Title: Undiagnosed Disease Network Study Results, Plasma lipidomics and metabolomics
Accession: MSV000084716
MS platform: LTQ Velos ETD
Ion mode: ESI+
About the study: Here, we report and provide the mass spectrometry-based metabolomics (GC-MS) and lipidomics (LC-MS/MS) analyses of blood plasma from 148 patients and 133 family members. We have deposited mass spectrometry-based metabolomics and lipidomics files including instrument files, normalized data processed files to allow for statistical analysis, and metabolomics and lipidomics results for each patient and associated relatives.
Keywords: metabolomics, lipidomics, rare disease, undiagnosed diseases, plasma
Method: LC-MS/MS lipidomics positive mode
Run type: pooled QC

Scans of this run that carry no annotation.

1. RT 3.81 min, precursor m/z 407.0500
```text
298.0397|0.6
328.0160|0.7
329.0171|2.4
330.0110|5.3
331.0191|0.5
407.0510|100.0
```

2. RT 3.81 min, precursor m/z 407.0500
```text
123.1179|0.5
249.1755|0.6
279.2176|0.5
293.2382|0.8
307.0824|0.8
319.2460|1.5
333.0902|0.6
343.2817|0.5
347.2610|2.2
349.2166|0.7
361.2889|1.4
371.3881|0.8
388.2816|1.3
389.2650|8.8
390.1274|1.4
407.0544|100.0
```

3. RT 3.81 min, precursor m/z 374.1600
```text
176.0820|23.5
177.0857|4.3
374.1562|100.0
```

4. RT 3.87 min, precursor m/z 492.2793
```text
111.1225|14.5
113.0988|27.2
115.0579|11.5
119.1444|5.7
123.1221|19.1
125.1258|14.7
139.1094|11.1
141.1350|11.5
153.1537|9.5
157.0151|17.5
169.1051|6.7
187.1996|5.7
248.2451|15.6
287.2308|5.9
301.3032|5.7
317.3012|8.6
341.2501|11.4
362.2470|50.1
404.3109|5.9
410.9516|5.9
417.2684|6.5
425.2966|5.7
429.3175|12.3
432.2852|46.7
433.3172|6.1
434.2873|7.1
439.3681|10.5
441.3277|12.6
447.3378|5.9
448.3036|6.5
456.4154|7.4
457.2221|44.3
473.3499|17.5
474.4252|87.4
475.2770|100.0
477.3298|8.4
```

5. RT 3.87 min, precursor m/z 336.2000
```text
97.0644|72.3
101.0597|38.0
104.9961|25.5
113.0590|48.4
114.0148|27.8
115.0752|43.6
131.0701|33.8
164.1077|44.8
178.1990|31.0
199.8168|28.5
291.8695|29.7
297.9214|31.7
318.1667|29.7
318.2105|100.0
```

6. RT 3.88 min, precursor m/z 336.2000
```text
95.0539|9.4
97.0842|12.7
111.1024|9.3
115.0888|13.0
123.0892|11.8
124.0822|3.8
131.0312|9.8
137.1338|4.4
143.1195|4.2
155.0606|4.0
164.2103|5.7
204.1057|5.1
206.0974|5.5
207.1201|4.7
218.2526|4.9
222.1506|9.3
234.1726|4.8
243.0588|6.3
248.2198|11.1
260.0558|4.2
262.2509|4.8
269.2384|8.5
273.2136|4.9
274.2070|4.1
276.2729|15.4
278.1696|16.8
285.1295|5.7
290.1072|11.2
292.3158|3.8
294.0695|6.4
300.2882|7.4
301.1543|12.6
308.1498|6.3
309.2457|4.1
318.1765|100.0
319.1367|53.2
```

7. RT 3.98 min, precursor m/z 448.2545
```text
97.0351|12.6
99.0834|19.7
101.1100|11.7
109.1278|10.3
113.1350|11.5
115.0046|16.1
123.1505|15.9
125.0782|7.9
127.1270|5.4
141.1294|13.2
143.0472|5.8
155.1203|4.9
157.0782|18.4
165.1362|6.2
169.0578|24.8
187.0965|13.7
204.1991|8.4
227.2521|5.7
243.2232|5.8
273.1591|5.2
274.2703|8.0
290.2782|5.9
301.1253|9.0
318.2542|41.7
371.2653|17.5
373.2312|4.9
374.0490|6.1
381.2075|7.9
385.0615|7.3
392.1185|5.5
397.3197|6.9
403.0576|14.0
413.2100|23.9
429.3693|10.9
430.3908|50.0
431.2326|100.0
```

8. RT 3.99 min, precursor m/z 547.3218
```text
97.0385|4.5
97.0645|8.0
99.0442|6.5
111.0806|6.4
113.0602|6.7
123.0419|6.7
123.0792|6.3
135.0804|7.2
316.9791|4.9
368.1332|5.4
375.3607|4.9
383.1705|4.7
547.3206|100.0
```

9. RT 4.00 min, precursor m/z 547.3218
```text
209.1797|6.9
221.0618|7.4
255.1258|8.1
285.2740|6.6
303.2133|9.1
321.0701|8.6
329.2340|6.8
331.2227|8.2
343.1989|7.7
361.4228|7.5
363.2345|7.6
374.2402|9.5
375.2275|7.2
377.2400|6.7
389.1633|7.6
417.3072|46.1
427.2574|9.0
431.3466|7.5
433.3316|7.1
447.2427|12.0
449.1379|9.5
459.1288|21.1
470.2188|15.0
471.2345|7.3
473.3501|11.3
487.1516|41.0
489.3046|33.5
501.2841|8.0
503.4062|9.9
511.2360|16.6
512.2333|38.2
515.2631|13.7
528.7184|27.6
529.3804|100.0
530.2491|92.3
531.9174|6.7
```

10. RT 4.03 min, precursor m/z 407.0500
```text
389.2280|2.1
407.0531|100.0
```

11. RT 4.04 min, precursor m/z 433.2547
```text
99.0509|5.1
113.1260|3.1
123.1036|4.5
157.0974|4.5
191.0946|3.2
209.1344|7.3
304.2088|3.2
341.1502|6.2
399.1922|6.4
415.3300|3.8
416.5015|22.5
417.2177|100.0
```

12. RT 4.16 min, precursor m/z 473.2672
```text
123.0575|11.7
197.1510|5.5
209.1770|4.9
213.2188|7.1
237.1831|5.6
251.1491|5.6
253.1996|6.6
255.1829|7.0
267.1852|9.8
269.1945|7.0
281.0906|5.0
283.1441|10.8
285.2114|6.0
311.2045|11.5
325.2638|6.7
329.2437|9.1
341.0000|8.9
343.1896|14.7
361.2023|4.5
369.1649|9.2
375.2226|6.5
385.2629|14.9
395.3173|5.2
399.2277|5.4
409.2730|7.1
413.1672|15.9
415.4054|15.3
417.3185|11.2
427.3625|12.4
428.3126|4.5
429.2854|6.3
437.2619|18.9
438.2993|17.8
454.3425|13.5
455.2684|100.0
456.3562|60.3
```

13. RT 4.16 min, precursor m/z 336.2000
```text
97.0642|56.6
109.0637|30.3
111.0823|38.8
115.0750|33.1
117.9248|35.1
121.0881|35.6
123.0806|78.9
131.9917|31.9
162.1275|47.1
164.1072|54.3
175.8065|28.1
204.1394|46.6
218.1542|40.6
222.1491|73.6
276.1299|38.7
318.1743|61.9
318.2089|100.0
318.2456|49.6
```

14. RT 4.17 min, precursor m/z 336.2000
```text
97.0823|8.0
99.0756|8.3
101.1096|6.4
111.1461|4.2
113.0850|7.6
115.1179|7.8
121.1074|4.4
122.1461|3.6
123.1363|4.4
131.1605|7.1
137.1037|4.3
141.1482|5.0
157.1127|4.1
164.1582|4.6
169.2132|4.6
180.1577|3.3
195.2328|5.1
204.1393|6.0
206.1481|4.5
222.2345|11.8
248.2473|6.2
262.0955|3.8
273.2459|4.1
276.1957|10.5
278.2351|15.0
285.2098|6.2
290.2911|12.4
292.2766|5.5
294.2198|4.6
300.2081|10.4
301.1835|12.9
318.1416|100.0
319.1078|43.6
```

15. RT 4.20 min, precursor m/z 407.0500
```text
251.1877|11.3
277.3376|9.7
293.0981|10.8
307.2747|15.2
319.2565|24.5
345.1111|11.2
347.2084|28.0
349.2761|13.5
361.2462|11.7
388.3192|17.2
389.2279|100.0
390.3275|15.1
```

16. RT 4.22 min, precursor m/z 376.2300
```text
95.1185|3.7
97.0647|14.0
99.0048|39.3
109.0857|6.9
111.0599|9.6
113.0308|9.5
115.1152|5.5
123.0861|4.5
127.1244|3.6
140.9659|5.8
142.1366|3.2
143.1811|3.5
155.0419|5.4
157.0523|60.7
169.1117|9.3
171.1143|6.4
215.1303|3.1
246.2300|4.9
271.2070|3.9
299.1178|6.5
300.9384|3.3
316.2635|4.1
325.2836|3.4
340.1674|6.6
341.1558|39.7
357.3351|4.5
358.3430|22.3
359.1792|100.0
```

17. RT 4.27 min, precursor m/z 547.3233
```text
123.0707|7.4
151.1603|6.6
211.2462|6.5
223.1053|7.3
241.1856|7.3
280.3159|9.8
305.2527|6.7
315.2291|6.4
319.1712|6.7
331.3123|6.8
341.1744|7.5
345.2438|6.9
347.2288|6.5
355.1065|6.1
373.2300|9.4
417.1789|50.4
427.2227|8.7
433.2463|10.0
443.3558|7.0
449.1962|6.8
459.2713|22.0
471.3014|10.7
473.3316|14.2
475.1689|6.6
485.2648|7.6
487.3458|41.9
489.1544|15.5
501.3596|7.2
503.3250|13.6
511.4308|10.3
512.3701|28.3
515.4139|7.4
529.2773|100.0
530.2600|93.0
538.2133|11.5
539.0819|10.2
```

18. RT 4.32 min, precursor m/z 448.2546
```text
97.0711|18.4
99.0465|17.3
101.1254|8.7
109.0154|11.2
111.0027|9.3
113.0352|17.0
115.0206|12.9
123.1202|14.6
125.0942|7.2
127.1181|5.7
137.0959|6.2
139.1006|5.9
141.0611|11.1
143.0556|5.3
153.0578|5.9
157.1266|13.9
169.1567|21.3
171.1428|5.7
186.9735|7.4
204.1216|12.6
229.1000|5.4
301.1249|7.7
318.1772|39.1
371.0983|6.2
385.2694|9.1
388.0820|7.5
391.1065|7.9
392.0919|45.2
397.2165|6.7
403.3116|13.4
412.3432|6.9
413.2302|27.8
429.1506|8.1
430.2318|34.8
431.1917|100.0
433.2639|5.0
```

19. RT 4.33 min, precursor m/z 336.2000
```text
95.1272|4.4
101.1139|4.6
111.1232|4.4
115.1357|4.7
123.0118|9.6
131.1137|5.1
137.1542|4.0
139.1785|3.6
156.9934|8.0
164.1400|4.5
169.1879|4.3
204.1460|3.8
206.0801|6.1
218.2069|6.8
222.1773|5.9
248.1841|11.7
262.2053|6.5
274.2563|3.3
276.2023|16.5
278.2263|11.3
285.2140|12.1
290.2760|5.1
294.1455|5.7
300.2264|8.4
301.2404|11.2
318.2056|100.0
319.2194|29.2
```

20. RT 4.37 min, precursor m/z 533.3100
```text
91.1080|3.6
97.0644|7.0
99.0434|5.0
119.9185|3.8
133.0864|7.4
195.0993|4.5
211.1721|4.9
219.9353|4.0
288.9100|16.9
300.9088|7.7
304.7309|4.7
304.9036|13.0
322.9133|11.2
347.9221|24.0
415.8589|15.2
422.2730|4.8
431.8552|6.9
474.8718|100.0
492.8824|24.0
512.4015|3.5
533.3100|60.6
```

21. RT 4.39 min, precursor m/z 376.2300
```text
99.1366|36.8
113.0075|10.8
115.0794|6.9
123.1088|6.6
125.1014|3.8
127.1523|4.9
139.1087|3.1
141.1664|4.8
153.0458|3.3
157.1495|51.8
169.1619|7.8
171.1177|3.6
181.1935|3.6
211.1918|3.2
215.1567|3.2
229.2014|3.0
246.2408|3.2
271.2321|5.0
299.2005|5.1
301.0906|3.8
313.2275|5.1
316.2657|5.8
325.3617|3.3
331.2148|3.3
341.2926|35.2
357.3330|4.5
358.3498|19.5
359.1854|100.0
```

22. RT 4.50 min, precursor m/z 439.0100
```text
123.0915|14.4
177.1732|8.1
179.1162|8.6
181.1036|8.6
193.1491|8.9
195.1288|16.2
209.0614|12.0
221.0726|7.2
222.8946|10.0
233.1954|7.2
237.1785|13.3
251.1446|15.4
253.1341|14.9
265.2359|8.0
267.1882|21.0
279.0720|8.9
281.1516|12.9
293.1016|8.2
295.1498|9.6
309.1401|31.7
313.1201|15.2
321.2428|7.3
323.1518|7.6
325.1085|24.3
339.1677|14.1
351.2295|24.1
365.2349|10.4
377.3221|7.9
378.6760|8.4
379.3014|40.2
381.2180|18.0
393.2883|18.2
403.4445|14.8
420.2311|23.8
421.2572|100.0
422.2271|11.0
```

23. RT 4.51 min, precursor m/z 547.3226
```text
123.1230|4.7
165.1334|5.5
211.1071|5.0
235.1522|5.3
274.9155|5.3
285.1663|7.0
303.2108|4.8
343.1637|5.3
347.2089|5.3
359.2057|8.3
361.2372|5.5
373.0157|6.6
375.1840|5.1
417.2074|29.2
427.3515|7.3
431.2469|6.2
433.0188|6.2
447.3087|4.6
449.2555|6.6
459.3318|18.5
469.4556|5.8
470.2374|6.3
471.2625|8.0
473.3846|7.6
483.4526|4.5
487.2571|27.8
488.4433|4.5
489.3000|24.1
501.2708|7.8
502.3597|7.6
503.4099|10.7
511.3121|11.4
512.2813|22.3
529.2949|100.0
530.3154|59.8
538.7087|11.7
```

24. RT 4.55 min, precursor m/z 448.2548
```text
97.0031|16.3
99.0662|17.4
101.1143|5.8
109.0541|11.1
111.0895|10.1
113.1398|10.8
123.0434|16.5
125.0867|7.9
131.0873|6.1
137.1083|6.4
141.1876|13.7
150.9111|6.0
155.0881|5.7
157.1002|15.1
165.1440|7.1
169.1347|26.6
171.0930|7.0
187.1359|9.0
204.0941|9.7
227.0834|6.1
229.0356|6.1
290.1964|5.1
301.1705|8.0
318.1797|42.8
371.1168|15.7
381.1257|7.8
385.2541|6.9
388.2344|7.9
392.1685|6.9
397.3376|8.0
403.3059|7.5
412.3954|6.5
413.2057|28.5
429.4398|5.4
430.4626|40.8
431.2146|100.0
```

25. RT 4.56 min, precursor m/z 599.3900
```text
166.1852|4.1
184.1328|58.0
202.0947|3.5
216.1099|40.9
253.0810|3.4
281.1641|3.0
297.1487|3.2
298.1968|100.0
302.1885|17.4
339.2117|3.5
355.1862|3.4
367.2519|4.1
385.2841|19.7
397.2242|3.7
411.2011|4.7
459.2975|5.7
467.3805|24.7
469.1836|11.6
499.2995|66.8
511.4340|3.7
523.3767|3.1
525.3150|3.5
539.2422|8.2
541.3947|6.5
581.3865|18.3
582.4727|9.9
590.9056|11.2
```

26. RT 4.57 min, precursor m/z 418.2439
```text
99.0765|6.0
137.0853|4.1
176.0899|3.8
195.0801|5.4
209.1123|5.1
235.1879|4.2
249.2357|4.4
251.1536|4.3
273.1032|8.1
275.1365|6.8
277.0892|4.3
279.2302|5.7
289.2200|5.0
291.2108|3.9
293.2565|6.7
299.0833|4.8
301.1059|6.4
303.2732|6.8
315.3129|4.6
319.2859|4.0
331.3141|5.2
342.1257|4.4
343.1331|4.0
345.2525|5.4
347.2506|4.9
357.1687|6.9
359.1498|22.5
361.0735|22.1
373.2646|12.8
375.1937|4.6
377.3535|5.3
383.2567|20.1
384.0787|16.2
391.4677|4.9
401.2210|100.0
402.2242|39.0
```

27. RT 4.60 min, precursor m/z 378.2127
```text
85.0900|13.5
91.1085|10.2
97.1033|40.3
99.1069|53.9
101.1405|31.7
109.1272|14.6
111.1386|21.0
113.0369|46.1
115.0739|64.9
124.1587|9.2
125.1361|9.8
138.9951|11.8
141.1288|25.4
142.1405|17.9
151.1350|9.4
155.1732|15.6
157.1447|32.0
159.0056|31.2
164.2124|8.2
171.1334|11.2
191.1564|7.4
220.2206|8.4
231.2845|15.9
248.1021|59.4
251.1816|5.9
256.0348|7.0
265.0971|6.8
274.2672|8.5
290.2735|6.3
297.1644|7.0
318.1807|9.9
331.2880|7.5
334.2679|14.2
343.2034|15.4
360.1803|100.0
361.1970|72.5
```

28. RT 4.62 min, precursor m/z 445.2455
```text
123.1446|4.5
139.0709|5.1
197.1743|6.8
239.1927|6.0
253.2795|4.4
255.2055|6.3
287.2906|4.2
291.2864|5.1
311.0544|4.3
313.2758|11.5
315.1891|5.2
319.0643|4.7
331.2963|6.8
333.1248|14.0
341.2878|5.2
347.2576|5.5
357.2373|12.5
368.2828|4.2
369.2283|5.5
371.3040|5.2
381.2462|8.1
382.1797|4.3
385.1565|20.7
387.1939|13.0
389.1977|6.8
391.4711|4.1
399.3929|8.8
400.3908|7.2
409.3817|18.3
410.2565|14.8
417.2848|4.1
426.3726|9.5
427.3014|100.0
428.2655|59.4
429.1905|39.5
436.7895|29.9
```

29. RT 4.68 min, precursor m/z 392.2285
```text
97.1312|15.8
99.0354|15.3
101.0948|9.7
111.0580|8.6
113.0368|24.5
115.1479|9.8
123.1294|7.5
125.0827|9.6
127.0967|5.6
131.1242|3.9
149.0637|4.7
150.1123|3.8
153.0867|5.0
155.0374|4.9
157.0065|25.3
169.2022|6.5
171.1325|6.9
181.1092|4.5
187.1977|5.5
219.1314|4.4
262.1637|8.7
280.2497|5.6
304.1789|3.8
325.2372|6.1
329.2255|9.4
331.1194|3.9
332.1535|7.1
333.1336|8.4
337.1251|8.5
341.2892|6.5
346.3006|5.3
356.3743|6.2
357.2361|31.2
374.2548|65.2
375.1498|83.7
392.2305|100.0
```

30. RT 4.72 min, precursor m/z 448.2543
```text
97.0646|12.6
99.1279|16.6
109.0828|16.2
111.0812|9.9
113.0883|18.5
115.0644|17.3
121.1159|5.5
123.0931|12.8
125.0374|7.6
127.1593|8.4
131.0592|5.3
137.1545|8.1
141.0939|13.3
149.1617|4.5
155.1355|5.1
157.0894|15.4
169.0549|32.1
171.1422|4.7
181.1437|4.4
187.0616|9.8
204.1920|14.4
229.2872|6.4
243.1712|4.6
301.2441|7.3
318.2971|35.8
371.2162|14.6
381.2632|7.6
385.2901|7.7
388.4724|6.3
397.2501|6.4
403.3036|9.5
412.2713|7.6
413.3228|22.7
429.4377|12.4
430.3520|39.5
431.2206|100.0
```

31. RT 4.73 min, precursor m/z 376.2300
```text
99.0441|35.0
101.1311|6.4
109.0908|3.6
111.0304|5.2
113.0364|8.7
115.0415|10.1
123.1272|11.1
125.0170|4.8
127.1511|3.5
141.0564|7.4
153.1040|3.5
155.1290|3.7
157.0565|51.6
169.1109|6.8
171.1469|4.3
183.0774|3.6
211.0677|3.4
215.2220|3.5
227.1322|3.1
229.2523|4.0
246.2291|3.8
281.1399|3.4
289.2009|3.4
299.1840|11.3
300.8870|4.2
313.3150|3.4
316.1576|4.5
317.0391|4.5
340.3104|3.9
341.2336|32.3
357.6995|9.1
359.2106|100.0
```

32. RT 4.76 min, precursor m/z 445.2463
```text
123.0549|5.6
153.1665|3.8
197.1342|6.7
209.1584|5.0
239.2659|3.6
253.2494|6.8
255.0360|10.1
265.1147|3.2
267.2072|3.3
281.0478|3.3
293.1851|3.3
300.3358|3.6
323.2201|5.5
325.2615|5.0
329.2705|5.0
339.2698|4.5
357.2238|6.7
366.1575|3.0
369.4242|3.7
371.3905|5.4
381.9930|6.4
385.1652|16.3
387.2935|15.0
389.2849|5.2
399.3159|14.5
400.2430|4.3
401.2344|10.8
403.3061|5.2
409.3571|21.2
410.4609|5.5
427.2848|100.0
428.2435|57.1
429.0779|20.1
433.6962|3.7
436.8327|25.4
```

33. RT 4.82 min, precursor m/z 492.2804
```text
109.1299|9.1
111.1435|12.6
113.0363|16.6
115.0789|9.9
123.0725|17.9
125.0362|10.1
137.0660|6.1
139.1846|7.9
141.0800|8.5
155.1222|7.2
157.1558|14.9
180.9740|7.8
183.2151|5.7
248.1580|15.9
287.1821|6.5
304.1980|6.0
306.2148|5.6
319.2388|7.1
362.2182|53.7
391.7400|12.7
404.2894|6.4
417.3313|7.3
425.2569|6.4
429.3643|6.6
430.3177|5.9
432.2463|22.0
439.3221|5.8
441.2849|7.9
447.3342|12.4
456.4870|10.1
457.2650|25.4
473.4021|15.3
474.3767|87.3
475.2207|62.8
483.8216|6.9
492.2872|100.0
```

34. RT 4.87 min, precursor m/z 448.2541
```text
97.0869|11.6
99.1106|20.9
109.1277|8.7
111.1388|7.3
113.0633|14.1
115.1166|18.8
123.1534|16.6
125.1569|6.0
127.1445|4.8
137.1075|5.4
139.1468|6.0
157.0654|14.9
165.1707|4.7
169.1195|26.0
187.1002|10.3
204.1557|9.7
301.1894|6.5
318.2205|38.9
354.3068|17.7
357.2417|4.8
371.2462|9.6
381.3195|7.0
385.1794|6.8
388.3916|6.4
390.3150|5.0
391.2040|7.7
392.2813|22.4
395.2430|5.5
397.2884|5.2
401.4009|4.5
402.4421|4.6
403.3497|11.4
412.3632|5.9
413.2229|23.5
430.3289|35.2
431.2329|100.0
```

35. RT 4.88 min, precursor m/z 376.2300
```text
99.0677|31.8
101.0981|4.8
111.1495|5.0
112.9622|9.8
115.1040|5.6
123.1217|6.7
125.0550|4.5
127.1175|3.1
139.1362|4.2
141.1451|5.5
153.1351|3.0
157.1628|41.8
169.1432|7.2
171.0371|4.8
215.1876|4.0
246.1882|6.7
299.1317|6.5
301.1018|3.8
313.2128|6.5
316.2397|4.6
317.1547|4.0
325.3076|4.0
331.2649|4.2
341.2130|39.5
358.1745|25.4
359.1881|100.0
367.9952|11.3
```

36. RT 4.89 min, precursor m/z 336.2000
```text
97.1195|10.6
99.0814|4.1
101.0963|8.8
109.1102|3.1
113.1107|3.2
115.0787|13.3
123.0624|7.9
124.1568|3.1
131.1083|4.8
137.1274|4.1
141.0373|3.7
157.1015|3.7
163.0574|4.1
164.0681|5.5
168.1246|3.0
169.1310|3.5
189.1833|3.1
218.1163|4.2
222.2112|12.3
224.1887|3.7
248.0600|7.1
258.2274|6.9
276.2157|15.2
277.2133|5.9
278.1737|10.5
285.1136|7.7
290.2300|8.6
291.1608|4.5
292.2180|3.5
300.2109|6.8
301.0989|13.3
318.2220|100.0
319.2008|32.9
```

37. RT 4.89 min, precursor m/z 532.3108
```text
99.0437|11.7
123.0414|9.8
143.0016|4.4
148.0745|5.3
181.0834|6.8
229.8749|5.3
236.1447|5.2
245.1850|5.3
253.7433|5.2
255.1170|5.8
288.9090|23.8
300.9102|10.4
304.9046|11.7
306.9216|6.9
313.3461|4.7
322.9148|8.9
347.9255|21.6
358.9312|5.1
415.8576|18.0
417.7332|4.6
420.8374|5.4
474.8718|100.0
488.5208|5.0
492.8835|17.4
```

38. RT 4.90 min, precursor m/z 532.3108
```text
229.0327|9.3
255.1032|7.6
343.3188|11.3
349.2744|7.2
359.2330|7.0
375.1645|9.2
386.2013|6.6
401.2879|9.0
403.2750|37.9
413.2799|8.4
417.3434|6.3
419.3524|7.0
429.2708|8.5
431.3703|7.8
433.2146|10.7
435.1796|10.8
439.3673|6.7
445.3890|11.2
456.4476|6.8
457.3568|8.0
459.2683|10.0
471.4261|7.0
473.2497|52.6
474.1410|7.3
475.2071|36.0
487.3554|13.2
489.2986|9.1
497.3475|16.7
498.2966|29.0
501.2971|6.8
514.8105|24.4
515.4114|100.0
516.2582|54.7
524.2324|6.3
525.0162|67.3
527.3928|6.7
```

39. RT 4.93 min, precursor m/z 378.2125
```text
85.0930|9.7
97.0590|36.8
99.0668|41.8
101.0630|20.0
105.1080|6.5
109.1140|9.0
111.0936|14.8
113.0805|32.9
114.9960|30.0
121.0828|7.1
137.1433|7.0
139.0942|7.5
141.0906|16.1
142.0889|21.6
155.1131|7.6
157.1094|22.3
159.0052|10.0
171.2235|6.3
191.2292|5.3
202.0436|5.0
231.0441|14.2
248.0994|44.8
264.0654|5.0
290.1273|9.7
315.2643|5.2
318.2799|5.7
320.0597|4.7
325.1114|5.1
326.9770|9.7
336.2285|6.0
342.1812|7.5
343.3157|14.1
360.2632|69.2
361.1348|48.9
361.9854|5.1
378.2096|100.0
```

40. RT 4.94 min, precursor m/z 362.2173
```text
95.1326|3.2
99.0598|18.4
101.1033|9.9
113.0784|12.3
115.1016|8.9
123.0374|6.3
135.0906|4.0
141.0641|3.6
157.1060|15.6
179.1144|3.1
181.1404|6.1
232.1404|9.6
285.2432|3.3
287.2018|3.3
295.1441|4.2
302.2287|5.8
317.2348|3.1
326.1536|3.8
327.1701|5.0
344.0902|24.4
345.1035|100.0
```
